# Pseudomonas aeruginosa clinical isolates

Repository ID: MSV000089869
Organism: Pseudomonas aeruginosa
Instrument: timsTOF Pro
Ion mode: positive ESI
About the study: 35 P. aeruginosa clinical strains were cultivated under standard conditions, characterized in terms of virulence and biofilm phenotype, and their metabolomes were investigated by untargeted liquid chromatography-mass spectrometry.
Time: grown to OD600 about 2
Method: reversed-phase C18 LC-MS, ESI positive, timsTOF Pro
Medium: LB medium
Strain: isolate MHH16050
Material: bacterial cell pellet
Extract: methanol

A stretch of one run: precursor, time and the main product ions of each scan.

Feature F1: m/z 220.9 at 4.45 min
# major [over 15%]
70.7, 103.4, 104.4, 130.2, 131.2, 158.1, 175.0
# minor [up to 15%]
146.1, 157.1, 194.9

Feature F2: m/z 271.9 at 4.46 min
# major [over 15%]
70.7, 127.3, 155.1, 214.9
# minor [up to 15%]
71.7, 72.7, 128.3, 128.3, 156.1, 215.9

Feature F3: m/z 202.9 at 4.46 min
# major [over 15%]
86.6, 87.6, 132.3, 156.1, 184.9, 185.9, 202.9
# minor [up to 15%]
70.7, 158.1, 184.8

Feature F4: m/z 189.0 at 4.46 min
# major [over 15%]
86.6, 132.3, 188.9
# minor [up to 15%]
89.5, 115.3, 117.3, 118.3, 155.1, 168.0, 171.0

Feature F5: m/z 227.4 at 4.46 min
# major [over 15%]
70.7, 84.6
# minor [up to 15%]
56.8, 69.7, 71.7, 84.6, 86.6, 125.3, 130.3, 151.1

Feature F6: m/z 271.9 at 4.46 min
# major [over 15%]
70.7, 127.3, 155.1, 214.9
# minor [up to 15%]
71.7, 72.7, 128.3, 128.3, 215.9, 254.9

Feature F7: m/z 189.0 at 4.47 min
# major [over 15%]
86.6, 132.3, 171.0
# minor [up to 15%]
87.6, 115.3, 118.3, 143.2, 143.2, 169.0, 188.9

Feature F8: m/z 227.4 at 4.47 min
# major [over 15%]
70.7, 86.6
# minor [up to 15%]
68.7, 69.7, 84.6, 84.6, 98.5, 125.3, 130.3, 181.0

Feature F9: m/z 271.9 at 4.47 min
# major [over 15%]
70.7, 127.3, 155.1, 214.9
# minor [up to 15%]
71.7, 72.7, 128.3, 128.3, 215.9, 254.9

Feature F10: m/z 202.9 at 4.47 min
# major [over 15%]
86.6, 132.3, 184.9, 202.9
# minor [up to 15%]
79.1, 84.6, 84.6, 97.0, 140.1, 156.1

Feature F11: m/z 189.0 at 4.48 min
# major [over 15%]
86.6, 132.3, 188.9
# minor [up to 15%]
118.3, 133.3, 143.2, 143.2, 168.0, 169.0, 171.0

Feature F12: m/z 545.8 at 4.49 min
# major [over 15%]
70.7, 127.3, 155.1, 214.9, 271.9
# minor [up to 15%]
112.4, 156.1, 167.1, 253.9, 272.9

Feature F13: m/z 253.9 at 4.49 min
# major [over 15%]
194.9, 253.9
# minor [up to 15%]
70.7, 98.5, 125.3, 167.1, 194.0, 195.9, 236.9

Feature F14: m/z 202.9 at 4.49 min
# major [over 15%]
86.6, 132.3, 184.9, 202.9
# minor [up to 15%]
51.8, 92.5, 130.2, 133.3, 156.1, 166.9

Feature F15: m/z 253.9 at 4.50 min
# major [over 15%]
194.9, 253.9
# minor [up to 15%]
70.7, 98.5, 122.3, 125.3, 167.1, 194.0, 195.9, 236.9

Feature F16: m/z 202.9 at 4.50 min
# major [over 15%]
86.6, 132.3, 156.1, 184.9, 202.9
# minor [up to 15%]
69.7, 70.7, 87.6, 110.9, 129.2

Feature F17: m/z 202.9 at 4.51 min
# major [over 15%]
86.6, 132.3, 156.1, 184.9, 202.9
# minor [up to 15%]
66.7, 97.0, 133.2, 138.2, 185.9

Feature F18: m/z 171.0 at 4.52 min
# major [over 15%]
57.7, 70.7, 77.6, 86.6, 106.4, 115.3, 130.2, 131.2, 144.1, 144.2

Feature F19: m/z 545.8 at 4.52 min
# major [over 15%]
70.7, 127.3, 155.1, 214.9, 271.9
# minor [up to 15%]
109.4, 110.4, 156.1, 253.9, 272.9

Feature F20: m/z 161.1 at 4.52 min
# major [over 15%]
115.3, 130.2, 132.2, 142.2, 143.2, 161.1
# minor [up to 15%]
77.6, 89.5, 103.4, 117.3

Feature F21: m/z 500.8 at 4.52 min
# major [over 15%]
70.7, 127.3, 153.1, 176.9, 191.9, 193.9, 230.8, 266.8, 271.9, 424.8

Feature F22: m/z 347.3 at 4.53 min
# major [over 15%]
84.6, 86.6, 202.9, 216.9
# minor [up to 15%]
74.7, 183.0, 200.0, 215.9, 227.9, 233.9

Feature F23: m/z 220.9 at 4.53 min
# major [over 15%]
103.4, 104.4, 107.4, 130.2, 132.2, 157.1, 158.1, 159.1, 175.0
# minor [up to 15%]
72.7

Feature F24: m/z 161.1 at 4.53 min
# major [over 15%]
115.3, 117.3, 130.2, 143.2
# minor [up to 15%]
51.8, 63.7, 77.6, 89.5, 131.2, 142.2

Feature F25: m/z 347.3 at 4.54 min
# major [over 15%]
84.6, 86.6, 215.9, 216.9
# minor [up to 15%]
74.7, 87.6, 200.0, 202.9, 210.9, 233.9

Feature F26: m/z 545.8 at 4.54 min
# major [over 15%]
70.7, 71.7, 127.3, 155.1, 214.9, 253.9, 271.9, 272.9
# minor [up to 15%]
84.6, 156.1

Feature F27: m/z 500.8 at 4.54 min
# major [over 15%]
74.6, 84.6, 85.6, 122.3, 131.2, 176.9, 191.9, 193.9, 230.8, 370.3

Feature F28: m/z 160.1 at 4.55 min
# major [over 15%]
130.2, 132.2, 160.1
# minor [up to 15%]
77.6, 103.4, 115.3, 117.3, 131.2, 142.2, 143.2

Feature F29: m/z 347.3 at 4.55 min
# major [over 15%]
74.7, 84.6, 86.6, 202.9, 216.9
# minor [up to 15%]
69.7, 87.6, 130.2, 215.9, 233.9

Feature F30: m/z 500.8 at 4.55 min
# major [over 15%]
70.7, 84.6, 122.3, 130.2, 155.1, 176.9, 191.9, 193.9, 266.8, 370.3

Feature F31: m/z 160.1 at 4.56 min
# major [over 15%]
130.2, 132.2, 160.1
# minor [up to 15%]
77.6, 89.5, 115.3, 117.3, 118.3, 142.2, 143.2

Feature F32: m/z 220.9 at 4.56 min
# major [over 15%]
103.4, 107.4, 130.2, 132.2, 158.1, 175.0
# minor [up to 15%]
133.2, 147.1, 157.1, 159.0

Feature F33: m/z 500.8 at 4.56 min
# major [over 15%]
74.7, 76.6, 84.6, 148.1, 176.9, 191.9, 193.9, 193.9, 230.8, 370.3

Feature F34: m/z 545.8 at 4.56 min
# major [over 15%]
70.7, 127.3, 155.1, 271.9
# minor [up to 15%]
71.7, 72.7, 116.4, 214.9, 272.9, 383.9

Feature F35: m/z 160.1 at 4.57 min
# major [over 15%]
130.2, 132.2, 160.1
# minor [up to 15%]
77.6, 103.4, 115.3, 117.3, 131.2, 142.2, 143.2

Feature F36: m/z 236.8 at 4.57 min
# major [over 15%]
70.7, 91.5, 92.5, 94.5, 118.3, 129.3, 136.2, 146.1, 174.0, 201.9

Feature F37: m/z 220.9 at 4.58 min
# major [over 15%]
77.6, 104.4, 107.4, 130.2, 132.2, 157.1, 158.1, 175.0
# minor [up to 15%]
103.4, 133.2

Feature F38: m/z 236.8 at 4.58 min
# major [over 15%]
84.6, 91.5, 94.5, 118.3, 120.3, 132.2, 136.2, 146.1, 150.1, 174.0

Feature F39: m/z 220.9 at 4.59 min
# major [over 15%]
104.4, 107.4, 130.2, 132.2, 158.1, 175.0
# minor [up to 15%]
74.7, 133.2, 159.0, 176.0

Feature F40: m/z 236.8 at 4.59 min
# major [over 15%]
70.7, 91.5, 92.5, 94.5, 118.3, 120.3, 136.2, 146.1, 150.1, 174.0

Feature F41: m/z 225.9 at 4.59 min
# major [over 15%]
70.7, 86.6
# minor [up to 15%]
69.7, 84.6, 84.6, 98.5, 129.3, 130.3, 147.2, 208.9

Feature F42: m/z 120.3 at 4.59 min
# major [over 15%]
51.8, 61.7, 77.6, 79.6, 91.5, 92.5, 93.5, 97.4, 103.4, 120.3

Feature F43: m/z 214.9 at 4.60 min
# major [over 15%]
70.7, 72.7, 116.3
# minor [up to 15%]
55.8, 57.8, 84.6, 86.6, 117.3, 127.3, 214.9

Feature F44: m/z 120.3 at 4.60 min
# major [over 15%]
61.7, 77.6, 79.6, 97.4, 103.4, 105.4, 120.3
# minor [up to 15%]
91.5, 94.5, 104.4

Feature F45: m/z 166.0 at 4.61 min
# major [over 15%]
77.6, 103.4, 120.3
# minor [up to 15%]
51.8, 79.6, 85.5, 91.5, 105.4, 121.2, 121.3

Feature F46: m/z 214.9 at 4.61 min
# major [over 15%]
55.8, 70.7, 72.7, 116.3
# minor [up to 15%]
56.8, 57.8, 73.7, 99.5, 117.3, 127.3

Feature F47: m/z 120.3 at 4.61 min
# major [over 15%]
61.7, 77.6, 79.6, 91.5, 92.5, 97.4, 103.4, 120.3
# minor [up to 15%]
93.5, 105.4

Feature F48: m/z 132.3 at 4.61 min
# major [over 15%]
86.6
# minor [up to 15%]
69.7, 77.6, 77.6, 88.5, 89.4, 104.4, 109.3, 119.2, 132.2

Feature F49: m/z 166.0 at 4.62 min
# major [over 15%]
77.6, 120.3
# minor [up to 15%]
79.6, 85.5, 93.5, 103.4, 105.4, 107.4, 121.3, 131.2

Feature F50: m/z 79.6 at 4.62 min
# major [over 15%]
64.7, 79.6
# minor [up to 15%]
47.8, 49.8, 61.8, 62.8, 63.7, 65.7, 68.7, 79.6

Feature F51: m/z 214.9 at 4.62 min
# major [over 15%]
55.8, 70.7, 72.7, 116.3
# minor [up to 15%]
56.8, 57.8, 61.8, 83.6, 84.6, 117.3

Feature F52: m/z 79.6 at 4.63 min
# major [over 15%]
64.7, 79.6
# minor [up to 15%]
47.8, 49.8, 61.7, 61.8, 62.8, 63.7, 65.7, 79.6

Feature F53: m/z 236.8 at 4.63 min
# major [over 15%]
91.5, 92.5, 94.5, 117.3, 118.3, 120.3, 136.2, 146.1, 150.1, 174.0

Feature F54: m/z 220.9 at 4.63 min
# major [over 15%]
94.5, 103.4, 104.4, 107.4, 115.3, 130.2, 132.2, 158.0, 159.0, 175.0

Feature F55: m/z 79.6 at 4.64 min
# major [over 15%]
64.7, 79.6
# minor [up to 15%]
47.8, 49.8, 61.7, 61.7, 61.8, 62.7, 63.7, 79.6

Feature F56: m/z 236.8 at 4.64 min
# major [over 15%]
77.6, 91.5, 94.5, 99.4, 118.3, 120.3, 136.2, 146.1, 150.1, 174.0

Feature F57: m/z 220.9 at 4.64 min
# major [over 15%]
77.6, 103.4, 107.4, 128.2, 130.2, 132.2, 158.1, 175.0
# minor [up to 15%]
104.4, 157.1

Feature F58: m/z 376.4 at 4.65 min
# major [over 15%]
56.8, 72.7, 84.6, 86.6, 102.4, 118.3, 194.9, 212.9, 228.9, 240.8

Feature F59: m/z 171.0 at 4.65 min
# major [over 15%]
51.8, 56.8, 85.5, 103.4, 104.4, 106.4, 130.2, 144.1, 144.2, 146.1

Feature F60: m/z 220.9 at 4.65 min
# major [over 15%]
70.7, 77.6, 103.4, 104.4, 107.4, 130.2, 132.2, 146.1, 158.1, 175.0

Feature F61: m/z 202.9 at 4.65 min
# major [over 15%]
77.6, 86.6, 156.1, 184.9, 202.9
# minor [up to 15%]
97.0, 98.5, 105.4, 131.2, 185.9

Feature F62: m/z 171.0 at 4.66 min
# major [over 15%]
61.7, 68.7, 84.6, 85.5, 106.4, 122.3, 130.2, 131.2, 132.2, 144.1

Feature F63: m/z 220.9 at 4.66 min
# major [over 15%]
104.4, 107.4, 130.2, 132.2, 158.1, 175.0
# minor [up to 15%]
133.2, 136.2, 157.1, 203.9

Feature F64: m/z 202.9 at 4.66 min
# major [over 15%]
70.7, 77.6, 82.6, 86.6, 88.5, 130.2, 156.1, 184.9, 202.9
# minor [up to 15%]
145.1

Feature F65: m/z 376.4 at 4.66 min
# major [over 15%]
70.7, 72.7, 84.6, 86.6, 102.4, 118.3, 130.2, 228.9, 230.8, 240.8

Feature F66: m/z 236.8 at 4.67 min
# major [over 15%]
91.5, 94.5, 118.3, 120.3, 136.2, 146.1, 174.0, 191.9
# minor [up to 15%]
150.1, 201.9

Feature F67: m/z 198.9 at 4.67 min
# major [over 15%]
56.8, 69.7, 70.7, 82.6, 83.6, 93.5, 95.5, 109.4, 110.4, 139.1

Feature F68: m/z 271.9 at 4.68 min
# major [over 15%]
70.7, 127.3, 155.1, 214.9
# minor [up to 15%]
71.7, 72.7, 128.3, 128.3, 215.9, 254.9

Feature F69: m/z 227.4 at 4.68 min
# major [over 15%]
70.7, 86.6
# minor [up to 15%]
55.8, 56.8, 69.7, 71.7, 84.6, 93.5, 110.4, 126.3

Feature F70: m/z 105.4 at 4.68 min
# major [over 15%]
51.8, 53.8, 77.6, 79.6, 80.6, 103.4, 105.4, 105.4
# minor [up to 15%]
50.8, 74.6

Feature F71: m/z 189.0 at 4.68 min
# major [over 15%]
86.6, 132.3, 171.0, 188.9
# minor [up to 15%]
91.5, 115.3, 128.2, 143.1, 144.2, 154.1

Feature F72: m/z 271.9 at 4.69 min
# major [over 15%]
70.7, 127.3, 155.1, 214.9
# minor [up to 15%]
72.7, 128.3, 128.3, 156.1, 215.9, 254.9

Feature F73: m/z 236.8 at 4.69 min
# major [over 15%]
77.6, 91.5, 94.5, 118.3, 120.3, 132.2, 136.2, 146.1, 150.1, 174.0

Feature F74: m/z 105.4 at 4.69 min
# major [over 15%]
51.8, 77.6, 79.6, 103.4, 105.4, 105.4
# minor [up to 15%]
50.8, 54.8, 79.7, 105.4

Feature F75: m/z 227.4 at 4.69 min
# major [over 15%]
70.7, 84.6, 86.6
# minor [up to 15%]
56.8, 69.7, 71.7, 84.6, 121.2, 139.1, 185.9

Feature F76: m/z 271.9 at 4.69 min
# major [over 15%]
70.7, 127.3, 155.1, 214.9
# minor [up to 15%]
71.7, 72.7, 118.3, 128.3, 128.3, 215.9

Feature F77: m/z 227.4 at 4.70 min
# major [over 15%]
70.7, 84.6, 86.6
# minor [up to 15%]
69.7, 71.7, 72.7, 83.6, 84.6, 98.5, 130.3

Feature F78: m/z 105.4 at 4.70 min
# major [over 15%]
77.6, 79.6, 103.4, 105.4, 105.4
# minor [up to 15%]
51.8, 53.8, 78.6, 80.6, 95.5

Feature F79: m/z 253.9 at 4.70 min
# major [over 15%]
70.7, 194.9, 253.9
# minor [up to 15%]
98.5, 125.3, 167.1, 194.0, 195.9, 208.7, 236.9

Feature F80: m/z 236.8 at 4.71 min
# major [over 15%]
91.5, 94.5, 117.3, 118.3, 120.3, 136.2, 146.1, 150.1, 174.0
# minor [up to 15%]
74.7

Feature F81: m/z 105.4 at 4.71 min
# major [over 15%]
77.6, 79.6, 103.4, 105.4, 105.4
# minor [up to 15%]
51.8, 53.8, 78.6, 80.6, 95.5

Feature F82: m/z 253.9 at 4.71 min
# major [over 15%]
70.7, 194.9, 253.9
# minor [up to 15%]
98.5, 122.3, 125.3, 153.1, 167.1, 194.0, 195.9

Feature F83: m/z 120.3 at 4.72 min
# major [over 15%]
51.8, 79.6, 92.5, 103.4, 105.4, 120.3
# minor [up to 15%]
53.8, 77.6, 97.4, 105.4

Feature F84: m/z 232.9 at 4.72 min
# major [over 15%]
56.8, 57.8, 74.7, 86.6
# minor [up to 15%]
70.7, 85.6, 126.3, 130.2, 132.3, 187.0

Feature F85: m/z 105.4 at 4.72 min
# major [over 15%]
77.6, 79.6, 103.4, 105.4, 105.4
# minor [up to 15%]
50.8, 51.8, 78.6, 80.6, 95.5

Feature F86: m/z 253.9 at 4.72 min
# major [over 15%]
70.7, 194.9, 253.9
# minor [up to 15%]
98.5, 125.3, 167.1, 180.8, 194.0, 195.9, 198.7

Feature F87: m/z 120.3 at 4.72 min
# major [over 15%]
61.7, 77.6, 79.6, 80.6, 89.5, 103.4, 120.3, 120.3
# minor [up to 15%]
72.7, 85.5

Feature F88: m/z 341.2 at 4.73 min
# major [over 15%]
70.7, 84.6, 110.4
# minor [up to 15%]
84.6, 95.5, 166.0, 180.0, 181.0, 233.9, 244.9

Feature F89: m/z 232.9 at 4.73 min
# major [over 15%]
56.8, 74.7, 86.6, 132.3
# minor [up to 15%]
57.8, 58.8, 70.7, 84.6, 84.6, 187.0

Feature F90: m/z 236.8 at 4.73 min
# major [over 15%]
91.5, 94.5, 118.3, 120.3, 136.2, 146.1, 150.1, 174.0, 191.9
# minor [up to 15%]
99.4

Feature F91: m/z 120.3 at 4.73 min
# major [over 15%]
77.6, 79.6, 103.4, 120.3
# minor [up to 15%]
61.7, 65.7, 93.5, 97.4, 105.4, 120.3

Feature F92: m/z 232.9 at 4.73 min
# major [over 15%]
74.7, 86.6, 132.3
# minor [up to 15%]
58.8, 65.7, 66.7, 75.7, 84.6, 101.5, 105.4

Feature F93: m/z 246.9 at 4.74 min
# major [over 15%]
69.7, 70.7, 86.6, 88.5, 110.3, 132.3, 141.2
# minor [up to 15%]
85.6, 166.0, 211.9

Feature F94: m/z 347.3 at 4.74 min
# major [over 15%]
86.6, 202.9, 215.9, 216.9
# minor [up to 15%]
74.7, 84.6, 183.0, 210.9, 227.9, 233.9

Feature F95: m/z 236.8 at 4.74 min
# major [over 15%]
91.5, 94.5, 118.3, 120.3, 136.2, 146.1, 174.0, 191.9
# minor [up to 15%]
77.6, 84.6

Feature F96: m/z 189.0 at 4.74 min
# major [over 15%]
86.6, 91.5, 104.4, 142.2, 171.0, 189.0
# minor [up to 15%]
92.5, 118.3, 132.3, 143.2

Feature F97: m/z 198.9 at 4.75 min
# major [over 15%]
69.7, 70.7, 83.6, 86.6, 93.5, 105.4, 110.4
# minor [up to 15%]
81.6, 111.4, 121.3

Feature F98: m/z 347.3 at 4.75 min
# major [over 15%]
86.6, 202.9, 215.9, 216.9, 233.9
# minor [up to 15%]
84.6, 183.0, 200.0, 210.9, 227.9

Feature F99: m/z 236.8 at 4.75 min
# major [over 15%]
91.5, 94.5, 118.3, 120.3, 132.2, 136.2, 146.1, 150.1, 174.0, 191.9

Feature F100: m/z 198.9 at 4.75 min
# major [over 15%]
81.6, 83.6, 93.5, 105.4, 110.4, 139.1
# minor [up to 15%]
68.7, 82.6, 84.6, 86.6

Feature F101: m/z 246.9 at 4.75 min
# major [over 15%]
69.7, 70.7, 86.6, 88.5, 110.3, 132.3, 141.2, 166.0, 200.9, 211.9

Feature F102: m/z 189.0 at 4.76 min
# major [over 15%]
86.6, 91.5, 171.0, 188.9
# minor [up to 15%]
103.4, 117.3, 118.3, 132.3, 143.2, 170.0

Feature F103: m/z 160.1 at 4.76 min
# major [over 15%]
130.2, 132.2, 160.1
# minor [up to 15%]
77.6, 88.5, 115.3, 117.2, 131.2, 142.2, 143.2

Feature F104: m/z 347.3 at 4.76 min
# major [over 15%]
84.6, 86.6, 215.9, 216.9, 233.9
# minor [up to 15%]
74.7, 87.6, 120.3, 183.0, 210.9

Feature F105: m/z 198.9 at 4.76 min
# major [over 15%]
82.6, 83.6, 86.6, 93.5, 105.4, 110.4
# minor [up to 15%]
56.8, 95.5, 106.4, 139.1

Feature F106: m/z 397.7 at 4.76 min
# major [over 15%]
86.6, 110.4, 156.1, 226.9
# minor [up to 15%]
70.7, 95.5, 111.4, 143.2, 272.9, 291.0

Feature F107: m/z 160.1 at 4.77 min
# major [over 15%]
130.2, 160.1
# minor [up to 15%]
77.6, 102.4, 103.4, 115.3, 117.3, 117.3, 132.2, 142.2

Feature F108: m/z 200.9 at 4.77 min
# major [over 15%]
77.6, 105.4
# minor [up to 15%]
61.7, 67.7, 70.7, 79.6, 81.5, 104.4, 114.3, 182.0

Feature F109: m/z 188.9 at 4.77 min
# major [over 15%]
86.6, 118.3, 132.3, 171.0, 189.0
# minor [up to 15%]
91.5, 117.3, 119.2, 120.3, 169.0

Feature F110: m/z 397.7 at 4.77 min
# major [over 15%]
86.6, 110.4, 226.9
# minor [up to 15%]
105.4, 136.2, 143.2, 156.1, 208.9, 308.0, 397.7

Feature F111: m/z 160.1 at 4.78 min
# major [over 15%]
130.2, 132.2, 160.1
# minor [up to 15%]
103.4, 115.3, 117.3, 131.2, 133.2, 142.2, 143.2

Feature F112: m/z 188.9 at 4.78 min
# major [over 15%]
86.6, 115.3, 171.0, 189.0
# minor [up to 15%]
60.8, 91.5, 118.3, 169.0, 170.0, 172.0

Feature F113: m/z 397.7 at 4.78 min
# major [over 15%]
86.6, 110.4, 111.4, 226.9
# minor [up to 15%]
70.7, 105.4, 138.2, 143.2, 156.1, 290.0

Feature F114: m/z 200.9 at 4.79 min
# major [over 15%]
70.7, 77.6, 86.6, 88.5, 105.4, 130.2, 156.1
# minor [up to 15%]
56.8, 110.9, 113.8

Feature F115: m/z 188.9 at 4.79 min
# major [over 15%]
86.6, 91.5, 116.3, 144.2, 171.0, 172.0, 188.9
# minor [up to 15%]
98.5, 117.3, 169.0

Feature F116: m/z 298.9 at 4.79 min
# major [over 15%]
84.6, 86.6, 100.4, 126.3, 155.1, 156.1, 172.0, 173.0, 200.9, 233.9

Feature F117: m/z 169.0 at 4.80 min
# major [over 15%]
70.7, 169.0
# minor [up to 15%]
53.8, 57.8, 71.7, 73.7, 96.5, 98.5, 122.3, 124.2

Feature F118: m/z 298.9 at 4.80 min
# major [over 15%]
60.8, 68.7, 70.7, 84.6, 86.6, 155.1, 172.0, 173.0, 200.9, 233.9
